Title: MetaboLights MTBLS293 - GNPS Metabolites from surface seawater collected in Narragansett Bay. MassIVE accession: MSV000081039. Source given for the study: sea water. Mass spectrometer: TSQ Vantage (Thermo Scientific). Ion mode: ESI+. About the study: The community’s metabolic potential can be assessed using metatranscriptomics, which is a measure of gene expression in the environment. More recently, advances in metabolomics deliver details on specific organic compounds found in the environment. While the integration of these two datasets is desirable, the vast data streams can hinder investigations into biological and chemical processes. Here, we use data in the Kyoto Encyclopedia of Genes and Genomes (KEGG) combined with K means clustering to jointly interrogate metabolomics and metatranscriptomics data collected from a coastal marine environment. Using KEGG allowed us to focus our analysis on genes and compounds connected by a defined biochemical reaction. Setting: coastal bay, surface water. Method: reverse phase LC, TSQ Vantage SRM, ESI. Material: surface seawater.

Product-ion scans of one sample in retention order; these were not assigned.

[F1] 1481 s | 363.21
| m/z | rel. int. |
|---|---|
| 148.9256 | 2 |
| 164.9327 | 3 |
| 175.2143 | 4 |
| 195.0941 | 5 |
| 201.8814 | 2 |
| 221.0899 | 14 |
| 226.9990 | 15 |
| 239.1270 | 11 |
| 249.2846 | 2 |
| 250.1878 | 6 |
| 260.9774 | 14 |
| 263.1483 | 4 |
| 275.1103 | 43 |
| 283.2682 | 3 |
| 288.3397 | 4 |
| 292.3040 | 2 |
| 293.2413 | 100 |
| 303.0930 | 25 |
| 317.1093 | 4 |
| 319.2065 | 5 |
| 321.0929 | 12 |
| 322.2080 | 6 |
| 331.2685 | 2 |
| 335.2224 | 7 |
| 336.1650 | 4 |
| 342.7921 | 3 |
| 345.2441 | 27 |
| 346.0662 | 6 |

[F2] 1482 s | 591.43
| m/z | rel. int. |
|---|---|
| 219.8320 | 2 |
| 291.2699 | 10 |
| 292.3042 | 8 |
| 317.0235 | 6 |
| 335.3927 | 5 |
| 362.3149 | 2 |
| 447.3743 | 5 |
| 467.8061 | 2 |
| 474.8482 | 2 |
| 486.4478 | 3 |
| 510.2240 | 2 |
| 529.2682 | 8 |
| 531.3066 | 7 |
| 556.2242 | 3 |
| 573.1840 | 100 |
| 574.2126 | 73 |

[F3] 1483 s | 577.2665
| m/z | rel. int. |
|---|---|
| 219.0936 | 21 |
| 301.0600 | 100 |
| 311.0346 | 9 |
| 312.3460 | 22 |
| 321.2420 | 12 |
| 336.2737 | 16 |
| 357.2422 | 8 |
| 381.3216 | 10 |
| 395.4808 | 15 |
| 411.4006 | 11 |
| 414.4496 | 9 |
| 419.1687 | 9 |
| 440.7412 | 12 |
| 452.0011 | 19 |
| 459.4183 | 42 |
| 497.2828 | 26 |
| 498.5976 | 22 |
| 506.3936 | 9 |
| 510.9667 | 11 |
| 516.3353 | 9 |
| 517.0688 | 13 |
| 519.5771 | 30 |
| 535.3026 | 10 |
| 542.9467 | 22 |
| 558.5554 | 23 |
| 559.5992 | 13 |
| 560.2605 | 34 |
| 561.4314 | 84 |

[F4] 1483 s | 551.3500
| m/z | rel. int. |
|---|---|
| 199.1893 | 7 |
| 215.1600 | 11 |
| 271.1815 | 6 |
| 287.1674 | 18 |
| 288.0682 | 3 |
| 292.8689 | 10 |
| 325.2740 | 10 |
| 344.2992 | 6 |
| 377.3046 | 5 |
| 407.3331 | 7 |
| 425.2487 | 47 |
| 426.2740 | 12 |
| 432.9665 | 8 |
| 445.2509 | 11 |
| 451.1521 | 4 |
| 462.7549 | 6 |
| 465.3055 | 100 |
| 466.2480 | 14 |
| 479.4160 | 12 |
| 490.9699 | 21 |
| 491.5128 | 27 |
| 492.5099 | 6 |
| 493.2982 | 4 |
| 505.2042 | 10 |
| 516.0325 | 9 |
| 516.6768 | 5 |
| 533.3439 | 49 |
| 542.4661 | 8 |

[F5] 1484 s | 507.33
| m/z | rel. int. |
|---|---|
| 227.2450 | 8 |
| 235.1152 | 6 |
| 243.2555 | 13 |
| 244.1034 | 8 |
| 259.2968 | 20 |
| 261.1955 | 5 |
| 284.2954 | 13 |
| 318.3306 | 8 |
| 321.0216 | 11 |
| 330.0907 | 6 |
| 341.6957 | 4 |
| 381.3302 | 100 |
| 382.2928 | 4 |
| 405.8625 | 5 |
| 415.2831 | 7 |
| 421.1194 | 49 |
| 422.3120 | 27 |
| 425.1064 | 4 |
| 433.4529 | 7 |
| 438.1287 | 4 |
| 446.3530 | 6 |
| 448.4779 | 17 |
| 453.8351 | 5 |
| 461.1545 | 5 |
| 463.2204 | 12 |
| 479.1409 | 10 |
| 489.3429 | 37 |
| 490.2477 | 17 |

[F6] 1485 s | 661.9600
| m/z | rel. int. |
|---|---|
| 213.1647 | 46 |
| 241.0895 | 75 |
| 288.1127 | 94 |
| 302.2388 | 70 |
| 345.0934 | 52 |
| 347.3183 | 100 |
| 389.4233 | 75 |
| 397.2799 | 30 |
| 426.4844 | 51 |
| 435.0511 | 55 |
| 477.3018 | 43 |
| 491.4737 | 48 |
| 513.2133 | 46 |
| 524.1453 | 67 |
| 535.3407 | 66 |
| 538.7010 | 32 |
| 567.2384 | 46 |
| 580.7484 | 53 |
| 585.8448 | 31 |
| 587.8945 | 29 |
| 593.4169 | 92 |
| 616.9359 | 38 |
| 620.8851 | 41 |
| 625.1658 | 92 |
| 632.5616 | 94 |
| 634.1957 | 49 |
| 644.2383 | 83 |
| 649.3548 | 61 |

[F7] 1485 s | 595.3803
| m/z | rel. int. |
|---|---|
| 242.9114 | 19 |
| 271.2303 | 15 |
| 273.0935 | 18 |
| 287.1537 | 11 |
| 331.3621 | 34 |
| 347.2585 | 12 |
| 391.3885 | 11 |
| 411.6611 | 12 |
| 469.1216 | 50 |
| 470.3383 | 21 |
| 470.9378 | 22 |
| 509.2806 | 100 |
| 509.8047 | 23 |
| 510.3882 | 59 |
| 513.0084 | 9 |
| 521.9744 | 14 |
| 523.4988 | 8 |
| 524.3479 | 8 |
| 531.6525 | 9 |
| 536.3815 | 16 |
| 538.3450 | 23 |
| 542.1532 | 15 |
| 547.6127 | 17 |
| 561.2669 | 16 |
| 569.1188 | 16 |
| 577.9265 | 22 |
| 578.5390 | 14 |
| 579.5593 | 23 |

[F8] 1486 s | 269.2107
| m/z | rel. int. |
|---|---|
| 106.9169 | 17 |
| 108.9989 | 3 |
| 145.0908 | 3 |
| 149.0802 | 2 |
| 155.0223 | 46 |
| 162.9317 | 3 |
| 184.8549 | 3 |
| 187.0493 | 2 |
| 205.2064 | 9 |
| 215.1383 | 4 |
| 223.1189 | 21 |
| 227.9471 | 3 |
| 233.2584 | 8 |
| 241.2352 | 17 |
| 251.0436 | 100 |

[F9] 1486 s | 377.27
| m/z | rel. int. |
|---|---|
| 134.8896 | 4 |
| 145.1219 | 3 |
| 159.0742 | 5 |
| 161.1038 | 3 |
| 162.9579 | 3 |
| 183.1314 | 4 |
| 185.1874 | 3 |
| 187.0334 | 3 |
| 199.1046 | 4 |
| 201.0996 | 7 |
| 211.1622 | 3 |
| 225.1730 | 4 |
| 233.1348 | 3 |
| 237.1464 | 3 |
| 243.2280 | 7 |
| 257.1221 | 8 |
| 265.1698 | 4 |
| 267.1643 | 48 |
| 285.1589 | 100 |
| 293.8827 | 4 |
| 303.2895 | 4 |
| 305.0558 | 3 |
| 321.0927 | 4 |
| 335.1524 | 3 |
| 341.1272 | 4 |
| 350.2449 | 3 |
| 359.1583 | 49 |
| 359.9043 | 2 |

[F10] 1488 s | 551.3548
| m/z | rel. int. |
|---|---|
| 199.1950 | 21 |
| 242.9474 | 6 |
| 258.9800 | 12 |
| 271.2439 | 6 |
| 272.1269 | 8 |
| 287.0304 | 45 |
| 288.2245 | 7 |
| 303.0706 | 21 |
| 335.1677 | 9 |
| 373.1657 | 5 |
| 425.2245 | 100 |
| 426.4086 | 31 |
| 452.7598 | 8 |
| 453.9476 | 6 |
| 465.2533 | 71 |
| 466.2013 | 34 |
| 467.3462 | 11 |
| 480.4019 | 8 |
| 490.3087 | 8 |
| 491.3618 | 8 |
| 492.3059 | 19 |
| 493.3188 | 20 |
| 506.5125 | 11 |
| 508.5810 | 10 |
| 530.2222 | 6 |
| 533.7277 | 17 |
| 534.3486 | 9 |
| 543.2603 | 5 |

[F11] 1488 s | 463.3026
| m/z | rel. int. |
|---|---|
| 154.9944 | 4 |
| 183.1187 | 3 |
| 185.9988 | 3 |
| 199.1303 | 20 |
| 200.0632 | 4 |
| 203.0977 | 5 |
| 215.0756 | 12 |
| 216.0451 | 2 |
| 284.0818 | 6 |
| 285.8976 | 3 |
| 312.1506 | 9 |
| 319.1891 | 4 |
| 327.0354 | 5 |
| 337.1736 | 100 |
| 337.9136 | 11 |
| 377.1663 | 16 |
| 378.1549 | 5 |
| 381.4169 | 8 |
| 382.3623 | 3 |
| 383.2493 | 2 |
| 389.4781 | 2 |
| 392.1623 | 5 |
| 399.1270 | 5 |
| 419.3701 | 3 |
| 421.1322 | 6 |
| 427.2637 | 11 |
| 444.3716 | 15 |
| 445.3107 | 22 |

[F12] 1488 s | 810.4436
| m/z | rel. int. |
|---|---|
| 690.3237 | 20 |
| 694.7686 | 27 |
| 708.4550 | 15 |
| 734.3223 | 31 |
| 737.7494 | 26 |
| 750.4062 | 73 |
| 751.5321 | 14 |
| 766.4167 | 6 |
| 782.2494 | 37 |
| 792.4463 | 100 |

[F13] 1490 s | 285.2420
| m/z | rel. int. |
|---|---|
| 82.9847 | 5 |
| 85.0858 | 6 |
| 94.9208 | 64 |
| 96.9456 | 20 |
| 103.0791 | 6 |
| 109.0010 | 49 |
| 111.0844 | 24 |
| 117.0840 | 9 |
| 123.0117 | 42 |
| 135.0549 | 5 |
| 137.1135 | 35 |
| 147.0276 | 5 |
| 149.1551 | 7 |
| 151.1940 | 8 |
| 155.1238 | 9 |
| 161.1115 | 5 |
| 171.0521 | 5 |
| 175.1887 | 5 |
| 193.1052 | 10 |
| 210.9577 | 35 |
| 217.0547 | 6 |
| 229.2066 | 100 |
| 239.2484 | 10 |
| 243.1848 | 5 |
| 243.8804 | 14 |
| 249.0599 | 7 |
| 267.2208 | 61 |
| 270.1740 | 5 |

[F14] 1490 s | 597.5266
| m/z | rel. int. |
|---|---|
| 226.8701 | 4 |
| 255.2371 | 6 |
| 269.3055 | 5 |
| 304.8504 | 7 |
| 310.9102 | 7 |
| 328.0460 | 7 |
| 347.3340 | 3 |
| 351.4341 | 6 |
| 366.1718 | 4 |
| 369.3251 | 8 |
| 370.9433 | 13 |
| 431.2768 | 4 |
| 445.5371 | 4 |
| 460.7513 | 7 |
| 469.3623 | 7 |
| 483.0642 | 8 |
| 505.3948 | 6 |
| 510.9011 | 9 |
| 516.4756 | 7 |
| 523.4373 | 100 |
| 537.4036 | 4 |
| 540.9893 | 32 |
| 543.6727 | 6 |
| 562.9984 | 5 |
| 565.2036 | 9 |
| 578.7435 | 10 |
| 579.3041 | 8 |
| 588.4127 | 5 |

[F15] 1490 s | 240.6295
| m/z | rel. int. |
|---|---|
| 95.0741 | 23 |
| 112.0897 | 11 |
| 112.9561 | 8 |
| 119.0895 | 10 |
| 120.0569 | 9 |
| 123.9733 | 10 |
| 139.0013 | 17 |
| 156.9158 | 39 |
| 158.1448 | 19 |
| 163.1826 | 13 |
| 168.0883 | 12 |
| 170.1963 | 16 |
| 171.1085 | 28 |
| 180.1332 | 12 |
| 181.0937 | 13 |
| 183.0254 | 22 |
| 195.1142 | 65 |
| 198.9759 | 36 |
| 204.1710 | 24 |
| 209.1696 | 26 |
| 212.2636 | 29 |
| 213.1906 | 18 |
| 213.9677 | 12 |
| 219.9959 | 8 |
| 221.9831 | 48 |
| 223.0486 | 100 |
| 225.1253 | 16 |
| 233.0705 | 9 |

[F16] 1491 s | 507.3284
| m/z | rel. int. |
|---|---|
| 171.0749 | 6 |
| 199.2035 | 9 |
| 199.9751 | 5 |
| 215.2123 | 9 |
| 216.1257 | 4 |
| 226.2000 | 8 |
| 232.1540 | 5 |
| 243.2313 | 11 |
| 305.3336 | 5 |
| 310.9106 | 5 |
| 330.3711 | 4 |
| 332.3627 | 4 |
| 338.1541 | 4 |
| 347.1932 | 11 |
| 356.7504 | 7 |
| 380.1307 | 7 |
| 381.1634 | 52 |
| 382.2393 | 100 |
| 383.2011 | 28 |
| 402.2460 | 5 |
| 418.9086 | 7 |
| 421.1951 | 48 |
| 422.1638 | 51 |
| 425.7885 | 4 |
| 466.1401 | 5 |
| 480.0061 | 6 |
| 490.4336 | 34 |
| 491.1509 | 5 |

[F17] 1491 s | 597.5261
| m/z | rel. int. |
|---|---|
| 291.3418 | 24 |
| 369.4558 | 60 |
| 420.4876 | 17 |
| 429.7362 | 22 |
| 448.1692 | 26 |
| 481.1150 | 18 |
| 492.1562 | 33 |
| 497.1966 | 17 |
| 498.2783 | 13 |
| 516.2191 | 16 |
| 517.4940 | 17 |
| 521.2828 | 15 |
| 523.4634 | 78 |
| 524.5788 | 83 |
| 532.0790 | 22 |
| 536.7808 | 39 |
| 540.9182 | 37 |
| 542.0149 | 58 |
| 552.0856 | 18 |
| 555.5142 | 30 |
| 557.4464 | 19 |
| 562.3438 | 100 |
| 563.5268 | 63 |
| 565.7828 | 21 |
| 566.5737 | 13 |
| 569.5371 | 52 |
| 580.2016 | 57 |
| 580.9707 | 30 |

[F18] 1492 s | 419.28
| m/z | rel. int. |
|---|---|
| 154.9229 | 10 |
| 169.8658 | 2 |
| 171.0607 | 14 |
| 220.9893 | 4 |
| 293.0866 | 100 |
| 294.1956 | 17 |
| 333.2531 | 24 |
| 334.3952 | 6 |
| 337.6767 | 3 |
| 363.0208 | 2 |
| 390.4665 | 7 |
| 400.2434 | 3 |
| 401.1064 | 8 |

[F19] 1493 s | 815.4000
| m/z | rel. int. |
|---|---|
| 348.1667 | 3 |
| 360.8616 | 14 |
| 410.1527 | 17 |
| 422.8941 | 32 |
| 559.8401 | 25 |
| 645.4511 | 13 |
| 654.4532 | 52 |
| 686.3449 | 22 |
| 734.7500 | 4 |
| 735.5264 | 14 |
| 757.1352 | 45 |
| 771.3791 | 10 |
| 797.4081 | 100 |

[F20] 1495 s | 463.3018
| m/z | rel. int. |
|---|---|
| 167.9984 | 5 |
| 199.1242 | 15 |
| 215.2066 | 10 |
| 243.0939 | 3 |
| 286.0177 | 9 |
| 297.9139 | 2 |
| 337.1065 | 100 |
| 338.1291 | 15 |
| 339.0596 | 4 |
| 377.1452 | 23 |
| 378.2265 | 5 |
| 446.2121 | 2 |
| 447.2774 | 2 |

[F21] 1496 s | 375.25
| m/z | rel. int. |
|---|---|
| 118.9080 | 4 |
| 121.0616 | 4 |
| 156.1702 | 4 |
| 159.9871 | 4 |
| 187.9998 | 7 |
| 213.1905 | 49 |
| 218.2401 | 4 |
| 221.1138 | 3 |
| 243.0020 | 6 |
| 244.0045 | 8 |
| 249.0840 | 100 |
| 250.0559 | 13 |
| 259.2541 | 21 |
| 291.8829 | 7 |
| 298.8523 | 4 |
| 305.3403 | 5 |
| 311.2473 | 18 |
| 316.3854 | 4 |
| 319.1689 | 14 |
| 321.1760 | 5 |
| 339.3179 | 5 |
| 339.8961 | 5 |
| 343.0305 | 3 |
| 351.8137 | 4 |
| 356.1895 | 13 |
| 357.1572 | 49 |
| 358.1145 | 24 |
| 360.2455 | 5 |

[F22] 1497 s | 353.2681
| m/z | rel. int. |
|---|---|
| 111.1440 | 2 |
| 144.9182 | 2 |
| 158.9909 | 2 |
| 163.0833 | 8 |
| 179.2083 | 4 |
| 227.0944 | 2 |
| 233.1329 | 5 |
| 243.1921 | 25 |
| 261.1380 | 100 |
| 279.1405 | 6 |
| 292.8695 | 2 |
| 309.3551 | 2 |
| 311.1950 | 2 |
| 312.1208 | 3 |
| 335.2112 | 76 |

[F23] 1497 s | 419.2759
| m/z | rel. int. |
|---|---|
| 140.9176 | 4 |
| 155.0271 | 6 |
| 171.1154 | 5 |
| 200.1074 | 2 |
| 293.0642 | 100 |
| 294.2058 | 27 |
| 295.2217 | 5 |
| 333.1036 | 11 |
| 334.0982 | 6 |
| 402.3604 | 8 |

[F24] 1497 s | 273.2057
| m/z | rel. int. |
|---|---|
| 185.0550 | 7 |
| 199.0402 | 40 |
| 216.9394 | 8 |
| 227.8999 | 3 |
| 231.1507 | 3 |
| 241.0435 | 100 |
| 255.1348 | 3 |
| 259.0814 | 14 |

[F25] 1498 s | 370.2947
| m/z | rel. int. |
|---|---|
| 227.0356 | 100 |
| 257.2569 | 2 |
| 327.0223 | 6 |
| 328.1274 | 14 |
| 352.2437 | 17 |
| 352.9315 | 61 |
| 356.3233 | 4 |

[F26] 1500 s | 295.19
| m/z | rel. int. |
|---|---|
| 96.9953 | 4 |
| 108.9790 | 6 |
| 121.0308 | 4 |
| 133.0337 | 8 |
| 135.0356 | 5 |
| 147.0821 | 8 |
| 161.0848 | 12 |
| 165.1033 | 8 |
| 174.9426 | 9 |
| 185.1741 | 6 |
| 186.9352 | 5 |
| 188.9627 | 15 |
| 199.1411 | 6 |
| 200.1746 | 3 |
| 201.0475 | 10 |
| 211.1445 | 4 |
| 217.0378 | 31 |
| 224.2823 | 4 |
| 226.8960 | 27 |
| 237.0696 | 5 |
| 238.0411 | 3 |
| 249.0791 | 4 |
| 253.1949 | 43 |
| 253.8879 | 17 |
| 258.9825 | 5 |
| 267.0075 | 3 |
| 274.7938 | 15 |
| 277.1057 | 100 |

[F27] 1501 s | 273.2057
| m/z | rel. int. |
|---|---|
| 162.0157 | 2 |
| 167.8737 | 65 |
| 185.0658 | 3 |
| 186.0461 | 3 |
| 196.2115 | 3 |
| 199.0226 | 18 |
| 200.1451 | 40 |
| 218.1285 | 8 |
| 241.0874 | 8 |
| 242.0554 | 100 |
| 246.1941 | 5 |
| 255.9839 | 4 |
| 257.1287 | 4 |
| 260.0549 | 18 |

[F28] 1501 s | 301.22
| m/z | rel. int. |
|---|---|
| 117.1500 | 4 |
| 121.1336 | 4 |
| 130.9777 | 14 |
| 144.9401 | 7 |
| 147.0033 | 6 |
| 159.0755 | 11 |
| 166.1027 | 7 |
| 171.1599 | 4 |
| 173.1026 | 25 |
| 185.1217 | 9 |
| 187.1584 | 18 |
| 198.9934 | 19 |
| 201.0703 | 18 |
| 209.1230 | 5 |
| 223.0836 | 9 |
| 227.1923 | 4 |
| 228.8630 | 5 |
| 237.1835 | 18 |
| 241.1719 | 18 |
| 245.1763 | 4 |
| 255.1948 | 35 |
| 259.1952 | 12 |
| 265.0740 | 51 |
| 269.1841 | 5 |
| 273.0668 | 5 |
| 283.1130 | 100 |
| 284.2319 | 5 |
| 286.0355 | 4 |

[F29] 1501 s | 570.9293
| m/z | rel. int. |
|---|---|
| 263.1596 | 2 |
| 317.0392 | 19 |
| 317.9300 | 13 |
| 319.0027 | 100 |
| 383.1255 | 2 |
| 390.2614 | 3 |
| 410.9818 | 4 |
| 453.3261 | 2 |
| 489.7018 | 3 |
| 509.2547 | 3 |
| 510.3536 | 3 |
| 527.2930 | 6 |
| 529.3950 | 2 |
| 536.3279 | 4 |
| 537.0647 | 5 |
| 554.4777 | 4 |
| 555.2438 | 9 |
| 556.2302 | 3 |

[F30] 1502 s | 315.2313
| m/z | rel. int. |
|---|---|
| 131.1628 | 6 |
| 159.0011 | 4 |
| 163.0890 | 5 |
| 169.0889 | 6 |
| 173.1347 | 14 |
| 175.0459 | 4 |
| 180.9693 | 6 |
| 185.0593 | 14 |
| 187.0985 | 12 |
| 195.1620 | 6 |
| 197.0058 | 7 |
| 199.0830 | 26 |
| 207.0323 | 5 |
| 209.1570 | 6 |
| 212.9754 | 10 |
| 223.0161 | 15 |
| 235.0788 | 4 |
| 239.1380 | 4 |
| 241.0555 | 62 |
| 255.3142 | 20 |
| 256.9114 | 4 |
| 258.9253 | 5 |
| 265.1725 | 80 |
| 269.2120 | 12 |
| 273.2006 | 4 |
| 283.1281 | 100 |
| 287.1876 | 9 |
| 297.0401 | 26 |

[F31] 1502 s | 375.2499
| m/z | rel. int. |
|---|---|
| 159.0598 | 2 |
| 195.2320 | 2 |
| 199.2187 | 2 |
| 206.0004 | 2 |
| 213.1358 | 3 |
| 213.9567 | 3 |
| 225.1908 | 2 |
| 246.1230 | 2 |
| 248.1990 | 5 |
| 249.0201 | 78 |
| 249.9323 | 9 |
| 274.2101 | 2 |
| 284.0103 | 2 |
| 288.9500 | 2 |
| 290.0446 | 2 |
| 291.3223 | 2 |
| 304.0698 | 3 |
| 316.1121 | 3 |
| 318.3048 | 2 |
| 321.2920 | 2 |
| 331.0935 | 7 |
| 333.9300 | 6 |
| 339.2694 | 2 |
| 358.0068 | 10 |
| 358.8612 | 7 |
| 359.3726 | 2 |
| 375.2549 | 100 |

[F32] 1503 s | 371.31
| m/z | rel. int. |
|---|---|
| 110.9984 | 9 |
| 128.8726 | 74 |
| 146.9534 | 71 |
| 188.0786 | 4 |
| 203.0511 | 3 |
| 218.1153 | 3 |
| 220.1565 | 3 |
| 223.0986 | 3 |
| 227.1503 | 67 |
| 228.2064 | 40 |
| 239.2590 | 5 |
| 240.8590 | 31 |
| 245.2327 | 4 |
| 258.9645 | 100 |
| 263.1389 | 3 |
| 265.2026 | 4 |
| 288.0145 | 5 |
| 290.2983 | 12 |
| 299.1014 | 6 |
| 303.3347 | 3 |
| 309.0377 | 5 |
| 311.2347 | 3 |
| 314.3710 | 7 |
| 317.1364 | 11 |
| 329.3495 | 11 |
| 339.3679 | 3 |
| 353.0717 | 33 |
| 353.9147 | 83 |

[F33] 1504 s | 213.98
| m/z | rel. int. |
|---|---|
| 87.9661 | 3 |
| 93.8705 | 2 |
| 118.9996 | 14 |
| 142.1317 | 2 |
| 145.0003 | 2 |
| 151.0859 | 5 |
| 158.0098 | 6 |
| 166.8944 | 7 |
| 168.1986 | 6 |
| 171.0686 | 11 |
| 172.0034 | 6 |
| 172.9522 | 100 |
| 183.0897 | 3 |
| 185.1165 | 16 |
| 195.1675 | 15 |
| 196.1764 | 7 |

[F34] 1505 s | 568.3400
| m/z | rel. int. |
|---|---|
| 184.1712 | 18 |
| 262.9944 | 6 |
| 330.6652 | 5 |
| 390.0893 | 3 |
| 394.0280 | 3 |
| 396.4437 | 7 |
| 397.2474 | 2 |
| 402.9310 | 9 |
| 423.4140 | 8 |
| 484.4889 | 3 |
| 486.2477 | 10 |
| 497.2826 | 4 |
| 507.2812 | 3 |
| 510.3291 | 10 |
| 513.8783 | 3 |
| 522.0601 | 8 |
| 523.2062 | 3 |
| 532.0787 | 16 |
| 550.4594 | 100 |
| 558.5507 | 25 |
| 559.3414 | 7 |

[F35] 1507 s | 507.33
| m/z | rel. int. |
|---|---|
| 154.9992 | 18 |
| 171.0989 | 7 |
| 243.1653 | 30 |
| 259.0268 | 7 |
| 287.1740 | 5 |
| 312.3343 | 6 |
| 321.1105 | 6 |
| 342.3862 | 9 |
| 346.1794 | 6 |
| 356.3922 | 7 |
| 381.2779 | 100 |
| 382.2719 | 62 |
| 387.1556 | 7 |
| 393.4536 | 6 |
| 401.0052 | 5 |
| 404.4816 | 5 |
| 421.4851 | 49 |
| 422.1980 | 5 |
| 427.3766 | 10 |
| 447.2182 | 9 |
| 449.2817 | 6 |
| 461.1538 | 6 |
| 461.9699 | 9 |
| 464.2795 | 7 |
| 471.5688 | 6 |
| 488.4908 | 12 |
| 489.2878 | 30 |
| 490.0339 | 5 |

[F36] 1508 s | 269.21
| m/z | rel. int. |
|---|---|
| 94.9787 | 3 |
| 106.9306 | 19 |
| 149.1085 | 2 |
| 154.9623 | 44 |
| 193.9852 | 6 |
| 195.0100 | 12 |
| 199.1466 | 2 |
| 223.1642 | 3 |
| 227.1414 | 3 |
| 233.1836 | 2 |
| 237.0737 | 3 |
| 241.1269 | 4 |
| 251.0702 | 100 |
| 254.2643 | 3 |

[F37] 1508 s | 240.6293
| m/z | rel. int. |
|---|---|
| 80.9271 | 5 |
| 110.9970 | 5 |
| 114.9833 | 10 |
| 129.0693 | 5 |
| 132.9889 | 10 |
| 135.9037 | 6 |
| 139.1608 | 4 |
| 147.0511 | 7 |
| 152.8993 | 9 |
| 157.0439 | 31 |
| 158.1965 | 6 |
| 159.1140 | 7 |
| 163.0193 | 9 |
| 174.0627 | 6 |
| 185.1534 | 59 |
| 186.0690 | 9 |
| 194.9148 | 17 |
| 198.2288 | 10 |
| 199.1624 | 33 |
| 200.0377 | 17 |
| 208.9725 | 9 |
| 212.9023 | 10 |
| 213.9488 | 29 |
| 220.9939 | 65 |
| 223.0464 | 100 |
| 224.0861 | 17 |
| 225.9046 | 5 |
| 227.2363 | 6 |

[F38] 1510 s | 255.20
| m/z | rel. int. |
|---|---|
| 84.8795 | 4 |
| 87.8799 | 45 |
| 122.8620 | 2 |
| 127.0654 | 8 |
| 130.1456 | 7 |
| 130.9099 | 3 |
| 135.1362 | 3 |
| 157.1337 | 3 |
| 170.9913 | 100 |
| 173.2012 | 3 |
| 195.2485 | 3 |
| 199.1059 | 4 |
| 199.9894 | 3 |
| 209.1681 | 3 |
| 211.1179 | 4 |
| 212.9943 | 4 |
| 214.1263 | 4 |
| 218.8383 | 4 |
| 222.2105 | 2 |
| 234.2074 | 7 |
| 237.0967 | 17 |
| 237.9671 | 2 |
| 240.2717 | 3 |

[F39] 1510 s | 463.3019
| m/z | rel. int. |
|---|---|
| 168.0541 | 3 |
| 186.8935 | 3 |
| 198.9219 | 5 |
| 201.1449 | 3 |
| 286.1621 | 5 |
| 312.1999 | 4 |
| 318.2065 | 3 |
| 319.1151 | 3 |
| 336.2801 | 4 |
| 337.1719 | 100 |
| 338.0844 | 13 |
| 356.1810 | 6 |
| 363.0134 | 2 |
| 377.1739 | 11 |
| 378.2466 | 3 |
| 380.2550 | 9 |
| 381.4584 | 4 |
| 382.1803 | 4 |
| 390.4133 | 3 |
| 391.2724 | 6 |
| 405.3190 | 2 |
| 406.3479 | 3 |
| 411.4661 | 3 |
| 421.4579 | 3 |
| 427.1461 | 3 |
| 436.1339 | 5 |
| 444.2549 | 6 |
| 445.2777 | 17 |

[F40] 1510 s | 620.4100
| m/z | rel. int. |
|---|---|
| 257.1944 | 16 |
| 273.2374 | 32 |
| 336.2553 | 28 |
| 348.6753 | 19 |
| 366.1281 | 10 |
| 427.4958 | 26 |
| 432.1462 | 26 |
| 442.8346 | 22 |
| 458.1403 | 40 |
| 479.0869 | 16 |
| 483.9470 | 18 |
| 509.2953 | 30 |
| 516.2141 | 29 |
| 521.1115 | 14 |
| 522.1420 | 43 |
| 528.6984 | 100 |
| 531.3127 | 39 |
| 538.4536 | 14 |
| 543.9503 | 12 |
| 547.6826 | 29 |
| 561.6995 | 11 |
| 562.2608 | 51 |
| 572.2854 | 64 |
| 575.7195 | 35 |
| 578.5881 | 20 |
| 588.3917 | 74 |
| 590.8008 | 30 |
| 601.1958 | 17 |

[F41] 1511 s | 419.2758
| m/z | rel. int. |
|---|---|
| 155.0769 | 2 |
| 171.0663 | 5 |
| 218.2402 | 2 |
| 240.1472 | 2 |
| 257.2611 | 2 |
| 284.2955 | 2 |
| 292.2124 | 6 |
| 293.0987 | 100 |
| 294.1831 | 8 |
| 307.0407 | 4 |
| 317.9900 | 3 |
| 329.1754 | 2 |
| 332.9120 | 2 |
| 334.1385 | 4 |
| 339.2878 | 3 |
| 348.0640 | 3 |
| 363.3024 | 2 |
| 365.2857 | 4 |
| 367.3849 | 2 |
| 375.2466 | 2 |
| 378.1371 | 2 |
| 383.1659 | 11 |
| 386.7097 | 3 |
| 388.3027 | 2 |
| 390.3401 | 3 |
| 400.2543 | 3 |
| 401.0627 | 15 |
| 419.2703 | 41 |

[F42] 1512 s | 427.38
| m/z | rel. int. |
|---|---|
| 128.8786 | 15 |
| 140.8434 | 4 |
| 146.9079 | 4 |
| 183.0923 | 3 |
| 187.1682 | 4 |
| 236.9525 | 4 |
| 247.1496 | 11 |
| 257.1601 | 7 |
| 266.9223 | 4 |
| 269.1209 | 100 |
| 278.9899 | 7 |
| 281.1505 | 6 |
| 287.0611 | 31 |
| 293.2658 | 9 |
| 298.9424 | 5 |
| 301.1241 | 18 |
| 307.0681 | 4 |
| 315.1075 | 15 |
| 327.3300 | 5 |
| 349.1345 | 4 |
| 354.3038 | 3 |
| 357.3841 | 7 |
| 359.3696 | 4 |
| 385.1477 | 8 |
| 385.8607 | 5 |
| 391.1175 | 16 |
| 398.9296 | 6 |
| 409.1468 | 56 |

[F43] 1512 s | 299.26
| m/z | rel. int. |
|---|---|
| 137.0654 | 3 |
| 156.9791 | 3 |
| 169.1108 | 2 |
| 171.0809 | 2 |
| 199.0335 | 4 |
| 209.0320 | 3 |
| 221.0025 | 2 |
| 229.2330 | 3 |
| 237.2278 | 3 |
| 253.0740 | 14 |
| 256.9348 | 3 |
| 263.0153 | 11 |
| 281.1171 | 100 |
| 281.9977 | 6 |

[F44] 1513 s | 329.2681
| m/z | rel. int. |
|---|---|
| 121.0689 | 4 |
| 123.0920 | 3 |
| 135.0233 | 4 |
| 149.0367 | 3 |
| 163.1757 | 2 |
| 219.1218 | 36 |
| 237.1542 | 82 |
| 255.1057 | 50 |
| 311.2005 | 100 |

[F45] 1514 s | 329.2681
| m/z | rel. int. |
|---|---|
| 125.0934 | 2 |
| 135.0917 | 3 |
| 136.1275 | 3 |
| 220.2369 | 29 |
| 237.0685 | 11 |
| 238.0928 | 76 |
| 254.9439 | 8 |
| 256.0816 | 45 |
| 311.3307 | 3 |
| 312.2213 | 100 |
| 313.0373 | 3 |
| 321.2736 | 3 |

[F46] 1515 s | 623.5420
| m/z | rel. int. |
|---|---|
| 192.9899 | 2 |
| 276.2104 | 5 |
| 289.2828 | 3 |
| 295.2901 | 3 |
| 297.0615 | 5 |
| 311.1111 | 8 |
| 329.0669 | 3 |
| 351.1416 | 29 |
| 355.9530 | 3 |
| 369.4016 | 19 |
| 502.9482 | 8 |
| 503.4829 | 10 |
| 517.9858 | 3 |
| 541.2325 | 5 |
| 549.4805 | 100 |
| 551.6656 | 2 |
| 555.0323 | 3 |
| 563.2262 | 3 |
| 564.3558 | 3 |
| 566.8341 | 9 |
| 567.4691 | 29 |
| 568.2477 | 3 |
| 574.1704 | 3 |
| 579.6450 | 4 |
| 590.0718 | 5 |
| 600.4800 | 3 |
| 605.1216 | 25 |
| 606.1365 | 13 |

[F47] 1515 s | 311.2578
| m/z | rel. int. |
|---|---|
| 91.0681 | 6 |
| 92.9786 | 6 |
| 94.9544 | 12 |
| 97.0684 | 7 |
| 107.1340 | 12 |
| 109.0060 | 14 |
| 110.9807 | 9 |
| 120.9968 | 23 |
| 123.0387 | 16 |
| 125.0248 | 5 |
| 135.0093 | 42 |
| 136.9817 | 14 |
| 139.0759 | 5 |
| 149.0440 | 24 |
| 151.0550 | 4 |
| 153.0616 | 5 |
| 163.0713 | 16 |
| 167.1647 | 6 |
| 177.0831 | 9 |
| 185.1476 | 3 |
| 219.1618 | 65 |
| 237.2048 | 100 |
| 255.1598 | 11 |
| 293.2528 | 9 |

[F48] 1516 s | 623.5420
| m/z | rel. int. |
|---|---|
| 249.2627 | 4 |
| 257.2584 | 9 |
| 265.2214 | 5 |
| 293.9142 | 8 |
| 311.2851 | 5 |
| 351.2915 | 27 |
| 369.0967 | 24 |
| 370.2682 | 19 |
| 402.3706 | 5 |
| 445.9286 | 6 |
| 475.2450 | 5 |
| 489.3383 | 7 |
| 496.4514 | 6 |
| 510.6606 | 6 |
| 534.3130 | 8 |
| 542.5659 | 9 |
| 549.6978 | 57 |
| 550.4829 | 100 |
| 564.1783 | 11 |
| 565.4218 | 26 |
| 567.1332 | 38 |
| 568.2083 | 30 |
| 581.3450 | 7 |
| 589.0172 | 7 |
| 591.7832 | 5 |
| 606.0867 | 5 |
| 606.5967 | 23 |
| 607.1927 | 21 |

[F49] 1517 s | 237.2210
| m/z | rel. int. |
|---|---|
| 80.9429 | 12 |
| 83.0264 | 2 |
| 94.9624 | 8 |
| 97.0000 | 6 |
| 106.9244 | 4 |
| 108.9284 | 11 |
| 110.9563 | 4 |
| 120.9705 | 17 |
| 122.9654 | 18 |
| 134.9871 | 19 |
| 137.0146 | 10 |
| 139.0110 | 3 |
| 149.0871 | 13 |
| 153.1435 | 3 |
| 163.1422 | 10 |
| 177.1233 | 5 |
| 219.1652 | 100 |

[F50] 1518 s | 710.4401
| m/z | rel. int. |
|---|---|
| 308.1536 | 15 |
| 382.1408 | 49 |
| 580.5023 | 2 |
| 619.0045 | 4 |
| 628.3744 | 3 |
| 662.0082 | 3 |
| 691.3413 | 4 |
| 692.0804 | 100 |

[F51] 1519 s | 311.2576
| m/z | rel. int. |
|---|---|
| 93.0230 | 14 |
| 95.0222 | 15 |
| 96.0077 | 10 |
| 97.1257 | 12 |
| 98.0334 | 10 |
| 108.1133 | 8 |
| 108.9469 | 13 |
| 110.0516 | 9 |
| 110.9790 | 9 |
| 120.9582 | 20 |
| 122.1333 | 17 |
| 123.0850 | 16 |
| 124.0668 | 9 |
| 135.0725 | 29 |
| 136.0267 | 24 |
| 136.9583 | 10 |
| 149.1212 | 18 |
| 150.0837 | 19 |
| 163.1490 | 12 |
| 164.1021 | 12 |
| 168.1657 | 6 |
| 178.1474 | 6 |
| 219.0701 | 20 |
| 220.1771 | 92 |
| 237.1939 | 16 |
| 238.1654 | 100 |
| 256.1700 | 25 |
| 294.3219 | 13 |
